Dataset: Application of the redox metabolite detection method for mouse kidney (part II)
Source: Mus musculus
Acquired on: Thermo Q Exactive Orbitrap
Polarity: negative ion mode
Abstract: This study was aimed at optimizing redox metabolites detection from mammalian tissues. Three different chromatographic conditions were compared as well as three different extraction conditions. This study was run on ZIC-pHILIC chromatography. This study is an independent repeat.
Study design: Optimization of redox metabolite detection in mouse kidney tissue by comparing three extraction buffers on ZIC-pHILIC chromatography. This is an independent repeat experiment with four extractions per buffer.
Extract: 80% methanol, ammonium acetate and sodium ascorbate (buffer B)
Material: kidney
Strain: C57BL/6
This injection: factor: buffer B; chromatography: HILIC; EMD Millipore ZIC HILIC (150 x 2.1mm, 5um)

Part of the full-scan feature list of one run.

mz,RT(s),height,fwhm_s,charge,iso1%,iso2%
100.986,695,7.3e5,17,-,-,-
210.972,700,4.9e5,15,-,-,-
88.988,702,1.5e6,17,1,3,-
116.929,702,7.2e5,41,-,-,-
254.982,702,6.4e5,20,1,8,4
288.950,703,8.4e5,15,-,-,-
84.009,706,5.1e5,22,-,-,-
611.147,710,6.2e5,13,1,21,10
96.960,713,1.7e6,15,-,-,-
118.942,713,5.2e5,20,-,-,-
94.981,717,5.3e6,13,-,-,-
191.020,717,7.7e5,28,1,6,-
175.025,724,4.8e6,15,1,7,1
100.986,724,8.6e5,24,-,-,-
157.014,724,7.3e5,15,1,7,-
90.971,726,5.0e5,24,-,-,-
122.968,726,4.5e5,31,-,-,-
197.987,730,5.2e5,24,-,-,-
91.022,732,6.7e5,17,1,3,4
94.981,735,5.3e6,17,-,-,-
172.958,750,2.6e6,137,-,-,-
100.986,750,8.0e5,13,-,-,-
156.943,750,4.9e5,81,-,-,-
116.928,752,7.9e5,9,-,-,-
84.009,752,5.7e5,24,1,5,-
94.981,761,5.1e6,20,-,-,-
100.986,765,9.4e5,17,-,-,-
84.009,765,7.0e5,26,-,-,-
90.971,765,5.3e5,46,-,-,-
579.028,767,1.8e6,14,1,18,5
91.022,767,6.5e5,9,-,-,-
116.929,776,1.0e6,20,-,-,-
122.968,776,5.3e5,48,-,-,-
94.981,783,5.2e6,17,-,-,-
135.030,785,1.2e6,9,-,-,-
122.968,785,5.6e5,9,-,-,-
124.007,785,4.8e5,9,-,-,-
91.022,787,7.1e5,39,-,-,-
100.986,791,8.8e5,24,-,-,-
116.928,796,1.1e6,11,-,-,-
143.108,811,8.7e5,9,-,-,-
100.986,813,9.0e5,20,-,-,-
116.929,817,1.5e6,15,-,-,-
143.108,820,9.1e5,15,-,-,-
122.968,820,6.1e5,39,-,-,-
100.986,822,8.6e5,15,-,-,-
94.981,824,5.3e6,32,-,-,-
90.971,824,5.3e5,39,-,-,-
156.943,830,5.6e5,86,-,-,-
122.968,835,6.3e5,71,-,-,-
84.009,841,6.5e5,25,-,-,-
145.098,844,5.7e5,19,1,7,-
94.981,851,4.5e6,118,-,-,-
143.108,851,9.6e5,39,-,-,-
117.929,853,9.0e5,12,-,-,-
272.883,857,1.0e6,219,-,-,-
117.929,860,1.0e6,9,-,-,-
100.986,862,8.3e5,21,-,-,-
195.906,863,1.0e6,244,1,10,-
91.022,866,7.1e5,10,-,-,-
115.076,866,5.7e5,161,-,-,-
143.108,872,9.6e5,30,-,-,-
84.009,874,6.0e5,30,-,-,-
90.971,874,5.5e5,62,-,-,-
91.022,877,7.1e5,7,-,-,-
117.929,884,1.2e6,24,-,-,-
114.934,884,5.6e5,97,-,-,-
194.906,886,6.8e6,242,-,-,-
173.104,886,9.4e5,24,-,-,-
91.022,889,7.0e5,30,-,-,-
100.986,893,8.2e5,9,-,-,-
116.928,896,1.0e7,126,-,-,-
117.929,896,1.2e6,10,1,9,-
100.986,898,7.9e5,6,-,-,-
143.108,901,8.7e5,9,-,-,-
117.929,904,1.0e6,7,-,-,-
117.929,909,1.1e6,4,-,-,-
100.986,909,8.1e5,18,-,-,-
122.968,911,6.0e5,70,-,-,-
117.929,921,9.8e5,12,-,-,-
143.108,923,9.1e5,25,-,-,-
121.029,923,5.7e5,120,1,8,-
115.076,923,5.3e5,9,1,9,-
100.986,929,8.2e5,9,-,-,-
117.929,930,1.1e6,9,-,-,-
91.022,930,7.5e5,9,-,-,-
91.022,939,7.3e5,12,-,-,-
115.076,939,5.7e5,43,-,-,-
117.929,948,9.9e5,13,-,-,-
84.009,948,6.6e5,36,-,-,-
156.943,957,5.9e5,186,-,-,-
143.108,965,9.4e5,12,-,-,-
172.958,966,7.4e5,178,-,-,-
121.029,966,5.9e5,18,-,-,-
94.993,966,4.9e5,117,-,-,-
94.981,969,4.0e6,87,-,-,-
100.986,969,8.8e5,12,-,-,-
91.022,969,7.1e5,28,-,-,-
143.108,971,9.2e5,6,-,-,-
143.108,975,8.8e5,6,-,-,-
